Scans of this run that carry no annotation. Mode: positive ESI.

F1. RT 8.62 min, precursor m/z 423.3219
large (15-100%): 423.322. small (0-15%): 107.091	125.127	137.985	149.129	172.990	184.989	233.074	275.236	337.280	338.898	341.201	360.213	368.317	380.183	419.072	421.220	421.274.

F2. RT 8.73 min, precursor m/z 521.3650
large (15-100%): 232.127	335.247	351.791	448.833	451.366	487.259	488.339	488.828	489.181	489.342	489.828	518.249	518.332	518.830	519.329	519.362	519.829	521.368.

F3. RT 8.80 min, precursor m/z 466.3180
large (15-100%): 466.318. small (0-15%): 160.963	255.084	289.763	329.750	343.368	395.299	397.268	405.326	419.325	421.239	425.335	427.253	437.217	452.759	463.340	463.374	464.369.

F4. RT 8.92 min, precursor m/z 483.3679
large (15-100%): 483.367. small (0-15%): 193.939	274.095	274.260	341.259	352.741	366.372	373.227	383.271	405.326	463.366	465.343	466.379	471.322	480.372	481.251	481.359	481.413.

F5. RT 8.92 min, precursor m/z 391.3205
large (15-100%): 165.044	194.225	213.754	251.069	291.797	343.347	345.415	346.759	349.161	351.310	360.880	378.683	383.743	389.189	389.277	391.316. small (0-15%): 348.890.

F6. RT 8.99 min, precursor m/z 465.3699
large (15-100%): 465.372. small (0-15%): 158.967	167.145	217.894	251.192	277.244	291.229	317.051	392.191	399.251	423.321	424.321	425.342	427.274	442.347	463.329.

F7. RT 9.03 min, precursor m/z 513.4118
large (15-100%): 513.412. small (0-15%): 139.972	175.109	217.119	226.947	243.942	268.127	275.074	326.951	366.767	402.070	410.019	423.681	493.403	501.054	511.282	511.320	511.381.

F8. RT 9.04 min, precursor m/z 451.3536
large (15-100%): 112.070	114.920	178.999	259.028	268.965	318.886	320.337	338.843	381.309	413.252	414.311	448.399	449.267	449.364	451.355. small (0-15%): 343.401.

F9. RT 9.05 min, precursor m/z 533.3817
large (15-100%): 236.037	275.176	531.357	531.852	533.381. small (0-15%): 98.063	126.097	177.113	226.950	258.049	307.174	446.256	451.379	458.405	465.240	491.381	525.488	530.418.

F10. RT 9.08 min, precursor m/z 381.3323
large (15-100%): 381.333. small (0-15%): 145.935	215.147	226.288	242.930	261.218	264.927	279.226	297.090	311.933	315.900	342.061	348.277	360.018	365.363	377.913	378.695	379.314.

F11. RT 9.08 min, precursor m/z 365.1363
large (15-100%): 226.950	365.136. small (0-15%): 156.087	158.963	225.839	238.174	250.927	252.880	254.005	263.717	263.826	294.946	321.329	359.984	361.345	361.845	363.182	363.241.

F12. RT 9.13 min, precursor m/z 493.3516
large (15-100%): 493.347. small (0-15%): 226.954	263.006	357.278	379.281	381.297	383.318	388.103	430.848	455.262	477.391	483.249	486.786	489.284	490.389	491.240	491.363.

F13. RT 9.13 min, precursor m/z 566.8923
large (15-100%): 179.071	226.951	294.298	294.924	306.171	362.929	428.909	430.921	496.349	500.364	502.322	523.411	532.860	552.500	564.376	564.469	564.504	565.365.

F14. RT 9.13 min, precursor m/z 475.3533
large (15-100%): 158.965	200.956	239.112	345.264	390.137	404.045	433.314	433.346	433.811	434.255	434.313	434.367	471.577	472.286	472.357	473.323	473.355	475.349.

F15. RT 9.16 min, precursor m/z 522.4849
large (15-100%): 98.096	245.204	263.245	280.267	284.254	285.248	290.286	304.793	322.193	403.294	453.366	457.354	504.479	505.494	511.373	519.343	519.430	520.389.

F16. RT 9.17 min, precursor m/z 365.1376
large (15-100%): 226.950	365.137. small (0-15%): 111.097	120.078	141.979	158.968	196.902	215.255	269.877	311.287	324.932	343.051	349.295	361.073	361.179	363.165	363.395	363.444.

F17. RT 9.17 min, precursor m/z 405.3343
large (15-100%): 158.962	184.154	184.889	185.084	226.947	240.183	314.141	341.303	348.852	358.298	365.138	386.344	403.321	403.356. small (0-15%): 337.080	366.936	377.758.

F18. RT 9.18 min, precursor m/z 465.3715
large (15-100%): 465.370. small (0-15%): 90.984	222.116	238.057	260.864	315.211	328.872	331.139	335.733	349.377	357.255	357.282	415.901	421.288	458.853	460.910	462.411	463.343.

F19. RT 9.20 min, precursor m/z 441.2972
large (15-100%): 102.876	121.097	125.140	134.106	159.117	189.880	262.896	271.239	297.783	311.206	315.144	359.928	385.351	388.655	403.117	424.361	425.379	441.296.

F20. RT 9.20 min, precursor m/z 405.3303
large (15-100%): 136.005	158.962	227.184	246.114	297.261	345.200	358.294	403.229	403.318	403.361.

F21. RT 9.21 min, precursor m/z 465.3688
large (15-100%): 465.368. small (0-15%): 123.037	158.967	226.953	239.201	268.313	288.119	316.074	357.903	364.188	401.293	423.325	428.731	434.085	459.480	462.351	463.302	463.383.

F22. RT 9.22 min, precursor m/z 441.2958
large (15-100%): 107.083	109.094	109.111	200.099	205.014	265.251	361.024	401.305	427.364	439.346	441.293. small (0-15%): 93.915.

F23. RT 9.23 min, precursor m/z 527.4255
large (15-100%): 527.429. small (0-15%): 135.078	183.102	226.953	252.877	285.238	285.995	292.940	320.862	321.857	333.821	461.162	470.216	508.478	524.404	525.406	525.475	525.877.

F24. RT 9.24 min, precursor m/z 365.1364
large (15-100%): 365.136. small (0-15%): 128.074	137.952	142.154	158.964	184.884	226.951	227.947	231.943	241.261	243.104	257.014	259.028	295.094	310.382	321.311	359.101	363.148.

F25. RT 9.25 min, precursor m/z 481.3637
large (15-100%): 174.933	254.065	263.229	306.167	320.178	345.226	346.070	365.281	366.287	367.294	399.187	415.284	420.231	423.327	439.371	441.105	479.366	481.365.

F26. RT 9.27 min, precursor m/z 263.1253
large (15-100%): 163.033	208.209	252.857	261.130	263.125.

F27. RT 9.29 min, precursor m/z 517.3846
large (15-100%): 84.920	233.106	234.115	473.346	515.356	517.382. small (0-15%): 207.251	207.784	233.856	242.921	243.943	311.923	324.264	447.898	450.399	453.369	457.472	459.317.

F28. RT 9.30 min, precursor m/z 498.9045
large (15-100%): 119.845	158.966	184.876	197.123	226.952	294.940	301.197	362.276	362.932	405.342	430.916	431.939	466.262	496.809	497.308	497.361	498.905. small (0-15%): 118.093.

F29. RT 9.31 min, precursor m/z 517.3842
large (15-100%): 226.952	449.138	512.904	517.386. small (0-15%): 197.856	233.117	336.244	337.109	404.902	433.355	448.315	475.401	515.352	515.396	515.775.

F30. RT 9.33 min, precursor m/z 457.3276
large (15-100%): 457.328. small (0-15%): 250.748	256.845	265.896	329.244	341.251	387.186	455.340.

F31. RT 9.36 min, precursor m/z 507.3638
large (15-100%): 505.388	507.363. small (0-15%): 153.129	218.918	238.945	258.833	315.300	338.086	371.284	416.689	441.297	442.297	443.306	446.001	470.346	476.691	504.559	505.301.

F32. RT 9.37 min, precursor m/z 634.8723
large (15-100%): 226.948	273.180	294.932	349.191	362.924	397.273	430.917	431.909	431.920	437.205	481.356	498.885	498.912	559.780	565.393	583.712	631.443	631.490.

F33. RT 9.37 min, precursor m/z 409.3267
large (15-100%): 409.333. small (0-15%): 111.118	163.911	186.887	252.908	286.123	286.194	300.196	392.369	400.696	405.126	407.248	407.304	407.336.

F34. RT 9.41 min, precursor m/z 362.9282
large (15-100%): 158.962	226.950. small (0-15%): 119.967	127.881	150.188	160.123	180.980	195.945	227.953	244.095	250.001	256.297	294.953	349.328	360.208	361.146	361.231	361.318.

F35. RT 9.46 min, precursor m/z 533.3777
large (15-100%): 234.091	271.255	273.798	480.182	518.522	531.547	533.380. small (0-15%): 194.150	226.953	243.940	308.295	326.876	362.921	466.215	475.392	489.288	531.359	531.409.

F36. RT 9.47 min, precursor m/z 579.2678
large (15-100%): 164.919	166.917	210.929	242.912	374.924	511.287	576.490	576.708	576.870. small (0-15%): 86.998	152.965	226.950	227.911	512.283	559.973	576.029	577.473	577.511.

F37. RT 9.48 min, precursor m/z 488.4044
large (15-100%): 158.965	218.933	349.273	353.062	485.356	488.406. small (0-15%): 226.965	352.887	411.315	459.288	481.758	485.387	486.348.

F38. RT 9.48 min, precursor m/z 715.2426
large (15-100%): 142.940	164.918	166.926	232.908	273.934	300.897	319.189	377.430	459.373	498.884	579.234	591.422	647.259	649.272	666.419	711.651	712.177	715.240.

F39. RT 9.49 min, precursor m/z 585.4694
large (15-100%): 585.468. small (0-15%): 96.059	166.924	208.103	216.159	242.928	344.310	353.182	427.286	446.211	467.910	486.958	519.410	582.419	582.469	583.039	583.433	583.477.

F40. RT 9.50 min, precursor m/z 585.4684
large (15-100%): 585.473. small (0-15%): 166.916	191.993	441.164	477.365	501.395	518.464	520.142	539.417	549.231	554.870	561.689	570.892	581.335	582.665	583.363	583.419	583.462.

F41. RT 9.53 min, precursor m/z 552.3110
large (15-100%): 142.938	511.285	512.284. small (0-15%): 144.936	173.131	221.227	342.160	392.428	513.220	513.285	513.342	515.929	529.274	530.296	550.219	550.425	550.467	550.584.

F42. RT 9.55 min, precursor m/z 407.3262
large (15-100%): 125.868	144.906	226.944	268.930	270.967	337.102	338.108	405.114	405.227	405.347	407.330.

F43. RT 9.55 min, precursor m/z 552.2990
large (15-100%): 96.090	142.939	511.103	511.283	512.282. small (0-15%): 117.025	144.938	173.100	183.097	298.337	434.927	440.140	472.935	509.804	511.733	527.302	529.284	549.300.

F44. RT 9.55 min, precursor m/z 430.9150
large (15-100%): 137.938	158.967	226.950	227.965	252.883	294.947	366.136	428.225	429.321. small (0-15%): 159.970	208.161	215.194	227.857	308.289	324.835	413.372	428.324	429.057.

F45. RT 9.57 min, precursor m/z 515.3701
large (15-100%): 515.372. small (0-15%): 142.940	144.936	185.093	242.850	253.257	255.053	258.059	345.246	362.933	380.899	388.209	433.040	434.135	439.977	500.322	512.806	513.427.

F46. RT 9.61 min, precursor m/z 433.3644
large (15-100%): 158.967	226.951	227.955	295.956	362.919	384.734	433.362. small (0-15%): 127.045	151.068	176.971	190.883	241.757	319.231	320.919	321.854	393.292	394.295	431.283.

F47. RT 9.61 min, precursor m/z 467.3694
large (15-100%): 161.095	197.115	264.299	396.892	426.941	465.366	467.370. small (0-15%): 111.076	188.056	226.953	229.784	252.861	287.040	379.209	399.104	421.272	434.745	461.432.

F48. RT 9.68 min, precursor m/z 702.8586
large (15-100%): 158.967	226.952	430.910	566.890	634.871	679.221	700.376	700.721	702.851. small (0-15%): 90.974	159.965	226.920	335.179	362.227	663.282	678.448	699.970	701.213.

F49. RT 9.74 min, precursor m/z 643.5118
large (15-100%): 606.606	626.667	635.557	643.515. small (0-15%): 108.054	206.173	226.948	231.110	232.908	273.180	331.267	437.193	466.861	566.876	576.503	577.440	582.367	641.513.

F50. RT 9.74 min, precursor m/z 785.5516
large (15-100%): 158.966	226.951	311.010	430.912	435.160	499.423	719.874	728.433	759.824	759.999	764.120	782.042	782.763	783.063	783.575	783.624	783.679	785.545.

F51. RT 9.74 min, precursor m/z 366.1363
large (15-100%): 133.984	158.967	159.817	192.926	232.856	259.962	294.934	298.038	299.198	310.242	362.948	366.138. small (0-15%): 179.917	189.081	324.323	359.015	361.214	364.239.

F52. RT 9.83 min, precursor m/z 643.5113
large (15-100%): 643.514. small (0-15%): 137.005	158.959	166.161	180.991	305.680	430.914	442.879	452.366	579.450	609.515	617.996	639.530	639.752	639.893	640.532	640.961	641.468.

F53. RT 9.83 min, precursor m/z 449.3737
large (15-100%): 183.027	223.753	226.947	242.929	243.940	259.027	261.012	267.736	329.053	368.868	381.307	429.296	436.302	447.048	447.271	447.346	449.373. small (0-15%): 188.977.

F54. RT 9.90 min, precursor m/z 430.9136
large (15-100%): 226.950. small (0-15%): 113.996	158.962	221.109	227.951	248.177	294.940	311.301	316.230	332.187	362.930	363.923	365.139	375.114	428.283	428.365	429.235	429.321.

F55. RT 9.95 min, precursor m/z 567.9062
large (15-100%): 226.951	226.981	294.942	362.929	430.913	431.920. small (0-15%): 132.017	137.065	158.962	215.007	220.109	363.926	365.926	366.132	367.706	401.034	454.400	566.122.

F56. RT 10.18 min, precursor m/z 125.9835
large (15-100%): 97.990	105.951	110.007	114.062	122.957	123.963	124.086.

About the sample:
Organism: Homo sapiens
Acquired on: maXis
Preparation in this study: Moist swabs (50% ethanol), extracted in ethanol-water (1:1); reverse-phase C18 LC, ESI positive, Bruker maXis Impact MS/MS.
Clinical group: healthy
Method: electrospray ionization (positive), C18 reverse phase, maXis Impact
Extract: ethanol-water (1:1)
Material: skin swab
Title: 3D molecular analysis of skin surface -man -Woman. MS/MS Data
